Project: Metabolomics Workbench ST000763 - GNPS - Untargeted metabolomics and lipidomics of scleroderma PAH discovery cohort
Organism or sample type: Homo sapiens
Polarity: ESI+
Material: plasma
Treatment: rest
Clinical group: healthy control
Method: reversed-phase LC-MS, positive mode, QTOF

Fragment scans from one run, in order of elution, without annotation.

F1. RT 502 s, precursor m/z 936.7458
184.072; 0.06 | 838.667; 0.02 | 851.699; 0.13 | 875.869; 0.03 | 876.648; 0.02 |
878.693; 1.00 | 936.740; 0.33

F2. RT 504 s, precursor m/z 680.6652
59.063; 0.13 | 100.112; 0.01 | 264.264; 0.01 | 381.299; 0.06 | 383.315; 0.04 |
409.332; 0.04 | 435.346; 0.02 | 463.378; 0.01 | 491.412; 0.01 | 493.422; 0.01 |
495.261; 0.02 | 519.443; 0.02 | 547.470; 0.03 | 551.329; 0.02 | 563.582; 0.01 |
575.501; 0.03 | 581.608; 0.02 | 603.536; 0.01 | 604.605; 0.04 | 607.389; 0.03 |
622.613; 0.01 | 662.630; 0.01 | 662.657; 0.01 | 663.453; 0.09 | 678.505; 0.01 |
680.665; 1.00

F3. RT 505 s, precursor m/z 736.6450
88.077; 0.02 | 88.113; 0.28 | 89.117; 0.04 | 100.113; 0.09 | 178.999; 0.03 |
184.071; 0.03 | 264.269; 0.17 | 265.271; 0.14 | 369.353; 0.05 | 431.277; 0.04 |
601.588; 0.02 | 601.615; 0.03 | 613.604; 0.12 | 619.623; 0.04 | 630.617; 0.13 |
631.620; 1.00 | 637.621; 0.05 | 648.625; 0.03 | 648.637; 0.02 | 649.630; 0.41 |
676.482; 0.07 | 683.566; 0.03 | 692.614; 0.05 | 701.571; 0.14 | 718.598; 0.03 |
719.583; 0.04 | 736.637; 0.66

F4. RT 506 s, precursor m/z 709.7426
88.114; 0.28 | 236.237; 0.08 | 264.270; 0.09 | 574.588; 0.03 | 586.593; 0.07 |
604.600; 1.00 | 610.606; 0.03 | 622.611; 0.35

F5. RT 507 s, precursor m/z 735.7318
88.114; 0.20 | 184.072; 0.02 | 264.269; 0.10 | 266.285; 0.02 | 282.277; 0.02 |
612.611; 0.05 | 618.620; 0.07 | 630.615; 0.61 | 636.626; 0.26 | 648.627; 0.18 |
733.388; 0.01 | 735.732; 1.00

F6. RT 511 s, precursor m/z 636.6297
266.282; 0.05 | 278.283; 0.36 | 296.292; 0.03 | 537.533; 0.05 | 600.605; 0.08 |
618.615; 1.00 | 636.625; 0.49

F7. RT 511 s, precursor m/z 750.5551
83.087; 0.01 | 88.114; 0.07 | 100.113; 0.04 | 102.126; 0.01 | 262.251; 0.02 |
264.259; 0.01 | 285.302; 0.01 | 310.308; 0.03 | 361.268; 0.01 | 361.289; 0.01 |
433.364; 0.01 | 607.387; 0.01 | 619.508; 0.03 | 631.630; 0.03 | 632.613; 0.03 |
632.636; 0.03 | 633.635; 0.10 | 644.616; 0.01 | 645.645; 0.01 | 650.637; 0.03 |
651.649; 0.10 | 663.465; 0.02 | 663.638; 0.01 | 733.626; 0.01 | 750.552; 1.00

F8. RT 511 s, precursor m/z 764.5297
100.115; 0.03 | 102.129; 0.04 | 184.072; 0.03 | 282.277; 0.24 | 301.161; 0.04 |
340.284; 0.05 | 369.354; 0.05 | 385.274; 0.20 | 579.533; 1.00 | 616.177; 0.02 |
617.169; 0.05 | 623.498; 0.09 | 665.554; 0.04 | 670.609; 0.02

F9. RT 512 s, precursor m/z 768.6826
88.075; 0.09 | 88.115; 0.14 | 118.124; 0.04 | 184.072; 0.55 | 282.275; 0.10 |
282.283; 0.16 | 308.292; 0.04 | 310.309; 0.38 | 341.294; 0.05 | 361.276; 0.25 |
369.352; 0.04 | 389.292; 0.06 | 467.417; 0.04 | 579.527; 0.24 | 627.532; 0.74 |
651.636; 0.05 | 669.657; 0.10 | 708.563; 0.15 | 708.601; 0.07 | 709.503; 0.03 |
750.556; 0.07 | 768.685; 1.00

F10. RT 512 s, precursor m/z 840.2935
100.114; 0.09 | 184.072; 0.16 | 655.558; 0.11 | 655.611; 0.08 | 656.607; 0.06 |
670.614; 0.18 | 762.293; 0.09 | 780.613; 0.10 | 792.538; 0.09 | 840.291; 1.00

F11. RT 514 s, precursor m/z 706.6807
59.063; 0.10 | 184.073; 0.01 | 261.226; 0.01 | 262.255; 0.01 | 266.285; 0.02 |
333.281; 0.03 | 339.291; 0.03 | 383.318; 0.02 | 385.348; 0.01 | 407.312; 0.09 |
409.331; 0.09 | 411.349; 0.05 | 433.333; 0.04 | 435.342; 0.02 | 461.360; 0.02 |
489.401; 0.01 | 547.468; 0.02 | 573.491; 0.06 | 589.609; 0.02 | 591.583; 0.01 |
601.515; 0.09 | 606.617; 0.03 | 607.618; 0.17 | 630.613; 0.04 | 671.570; 0.03 |
688.664; 0.01 | 689.567; 0.06 | 706.679; 1.00

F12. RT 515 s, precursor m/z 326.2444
59.051; 0.18 | 84.086; 0.09 | 88.114; 1.00 | 100.112; 0.04 | 100.116; 0.16 |
102.123; 0.02 | 127.091; 0.18 | 169.102; 0.03 | 171.107; 0.03 | 184.104; 0.09 |
196.151; 0.03 | 197.125; 0.03 | 207.085; 0.13 | 224.107; 0.32 | 225.086; 0.17 |
239.137; 0.10 | 243.137; 0.28 | 263.126; 0.11 | 284.200; 0.08 | 291.150; 0.11 |
309.197; 0.12 | 309.218; 0.10 | 326.245; 0.74

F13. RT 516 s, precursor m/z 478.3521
88.077; 0.19 | 88.113; 1.00

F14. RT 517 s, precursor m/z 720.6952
59.064; 0.07 | 88.116; 0.01 | 100.114; 0.01 | 184.074; 0.02 | 310.306; 0.01 |
313.142; 0.01 | 317.207; 0.01 | 335.229; 0.02 | 369.351; 0.09 | 579.533; 0.26 |
600.610; 0.01 | 601.617; 0.01 | 605.545; 0.02 | 615.616; 0.01 | 618.624; 0.01 |
619.620; 0.08 | 621.607; 0.01 | 621.638; 0.04 | 633.625; 0.01 | 633.653; 0.02 |
644.633; 0.03 | 660.623; 0.02 | 703.559; 0.04 | 720.693; 1.00

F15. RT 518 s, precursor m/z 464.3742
74.099; 0.67 | 88.118; 0.03 | 118.925; 0.04 | 207.032; 0.05 | 236.071; 0.05 |
343.011; 0.14 | 365.178; 0.13 | 365.230; 0.23 | 431.079; 0.28 | 434.355; 0.11 |
446.297; 0.14 | 447.129; 0.18 | 464.370; 1.00

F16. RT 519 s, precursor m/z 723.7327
88.113; 0.29 | 250.253; 0.03 | 264.267; 0.14 | 282.277; 0.02 | 369.352; 0.13 |
370.354; 0.21 | 588.602; 0.02 | 600.603; 0.06 | 606.613; 0.06 | 618.617; 0.77 |
624.625; 0.28 | 636.624; 0.31 | 706.586; 0.02 | 723.731; 1.00

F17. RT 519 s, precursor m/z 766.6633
88.077; 0.01 | 88.113; 0.09 | 184.075; 0.05 | 203.179; 0.01 | 264.271; 0.02 |
265.267; 0.01 | 282.271; 0.01 | 308.293; 0.37 | 309.302; 0.01 | 310.311; 0.01 |
361.275; 0.23 | 579.524; 0.01 | 580.537; 0.01 | 581.528; 0.04 | 619.621; 0.01 |
625.514; 0.05 | 631.614; 0.02 | 648.633; 0.02 | 649.629; 0.10 | 667.636; 0.04 |
684.620; 0.02 | 688.590; 0.02 | 707.503; 0.04 | 708.379; 0.01 | 748.501; 0.01 |
748.530; 0.02 | 749.520; 0.02 | 766.654; 1.00

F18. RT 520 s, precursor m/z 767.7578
88.114; 0.11 | 132.139; 0.21 | 184.073; 0.05 | 264.266; 0.02 | 282.278; 0.02 |
308.295; 0.10 | 309.298; 0.09 | 310.310; 0.02 | 318.296; 0.02 | 361.276; 0.06 |
362.277; 0.05 | 582.546; 0.02 | 626.536; 0.03 | 632.625; 0.04 | 650.643; 0.43 |
668.652; 1.00 | 708.515; 0.03 | 750.523; 0.02 | 767.754; 0.37

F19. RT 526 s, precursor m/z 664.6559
263.261; 0.02 | 266.277; 0.02 | 282.309; 0.02 | 282.324; 0.01 | 284.297; 0.03 |
298.311; 0.03 | 302.304; 0.01 | 310.306; 0.01 | 377.250; 0.02 | 431.378; 0.02 |
551.334; 0.03 | 565.567; 0.04 | 608.394; 0.02 | 628.625; 0.01 | 629.539; 0.09 |
646.566; 0.02 | 646.646; 0.59 | 647.408; 0.02 | 647.507; 0.01 | 647.564; 0.03 |
664.657; 1.00

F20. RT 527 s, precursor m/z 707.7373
59.064; 0.03 | 88.114; 0.29 | 100.113; 0.02 | 184.073; 0.04 | 266.280; 0.04 |
266.292; 0.04 | 268.303; 0.04 | 284.292; 0.02 | 354.371; 0.04 | 407.333; 0.03 |
410.370; 0.03 | 433.336; 0.02 | 434.329; 0.04 | 462.367; 0.02 | 524.467; 0.06 |
590.621; 0.11 | 602.591; 0.02 | 602.624; 0.14 | 608.627; 0.32 | 620.637; 0.62 |
630.516; 0.03 | 639.649; 0.04 | 644.610; 0.02 | 644.635; 0.04 | 662.658; 0.05 |
672.597; 0.06 | 690.598; 0.02 | 707.735; 1.00

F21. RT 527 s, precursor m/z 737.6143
88.114; 0.04 | 264.266; 0.02 | 284.294; 0.04 | 354.372; 0.02 | 579.533; 0.04 |
602.624; 0.03 | 620.632; 0.49 | 632.631; 0.12 | 638.643; 1.00 | 650.643; 0.04 |
702.564; 0.03

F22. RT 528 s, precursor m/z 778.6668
88.078; 0.01 | 88.114; 0.05 | 100.113; 0.03 | 193.020; 0.01 | 209.013; 0.01 |
221.049; 0.08 | 237.044; 0.01 | 461.293; 0.03 | 473.327; 0.15 | 489.321; 0.01 |
519.442; 0.01 | 547.471; 0.03 | 579.531; 0.01 | 713.569; 0.01 | 725.605; 0.04 |
725.643; 0.01 | 731.578; 0.01 | 743.622; 0.47 | 761.632; 0.04 | 778.662; 1.00

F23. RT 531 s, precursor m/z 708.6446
59.063; 0.69 | 239.237; 0.02 | 263.238; 0.05 | 264.269; 0.06 | 268.299; 0.03 |
409.333; 0.43 | 411.347; 0.78 | 435.346; 0.99 | 437.361; 0.09 | 463.379; 0.07 |
519.440; 0.02 | 547.472; 0.07 | 575.501; 1.00 | 591.619; 0.04 | 591.641; 0.02 |
603.535; 0.22 | 608.635; 0.07 | 609.636; 0.30 | 614.614; 0.03 | 632.631; 0.22 |
650.640; 0.05 | 691.587; 0.04 | 706.358; 0.02 | 706.445; 0.03

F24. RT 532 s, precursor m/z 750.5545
264.268; 0.14 | 265.272; 0.10 | 282.278; 0.03 | 603.625; 0.02 | 614.621; 0.02 |
615.624; 0.08 | 632.632; 0.22 | 633.636; 1.00 | 650.646; 0.06 | 651.645; 0.31 |
709.376; 0.02 | 750.554; 0.19

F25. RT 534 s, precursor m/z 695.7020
88.113; 0.02 | 264.268; 0.06 | 580.536; 1.00 | 608.631; 0.04 | 614.622; 0.03 |
632.634; 0.25 | 650.640; 0.11 | 660.597; 0.04 | 678.511; 0.02

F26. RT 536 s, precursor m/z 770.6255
161.133; 0.03 | 184.072; 0.02 | 473.362; 0.12 | 499.377; 0.07 | 525.392; 0.14 |
547.470; 0.56 | 712.379; 0.01 | 770.623; 1.00

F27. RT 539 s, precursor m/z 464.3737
74.098; 1.00 | 84.086; 0.06 | 88.119; 0.12 | 100.108; 0.06 | 165.083; 0.05 |
280.128; 0.06 | 280.173; 0.02 | 327.051; 0.07 | 343.014; 0.10 | 381.217; 0.10 |
447.102; 0.05

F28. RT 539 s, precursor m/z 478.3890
88.077; 0.10 | 88.113; 1.00 | 478.385; 0.89

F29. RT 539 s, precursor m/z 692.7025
59.064; 0.12 | 184.079; 0.01 | 291.107; 0.02 | 310.317; 0.03 | 339.294; 0.02 |
347.185; 0.02 | 348.167; 0.01 | 348.184; 0.02 | 348.195; 0.01 | 369.354; 0.04 |
393.332; 0.02 | 403.245; 0.04 | 404.253; 0.02 | 459.293; 0.01 | 460.298; 0.01 |
460.311; 0.04 | 577.499; 0.04 | 593.600; 0.02 | 601.529; 0.02 | 647.467; 0.04 |
657.549; 0.02 | 657.587; 0.04 | 674.673; 0.02 | 692.698; 1.00

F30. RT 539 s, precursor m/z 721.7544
59.063; 0.03 | 88.113; 0.28 | 184.075; 0.02 | 266.287; 0.04 | 268.304; 0.02 |
282.315; 0.07 | 300.327; 0.02 | 340.356; 0.02 | 369.349; 0.03 | 370.355; 0.07 |
397.269; 0.12 | 451.216; 0.02 | 580.524; 0.05 | 580.549; 0.04 | 604.644; 0.11 |
616.646; 0.11 | 622.647; 0.73 | 634.645; 0.49 | 648.666; 0.02 | 653.672; 0.04 |
658.646; 0.02 | 686.598; 0.04 | 686.639; 0.02 | 704.563; 0.02 | 704.613; 0.05 |
721.750; 1.00
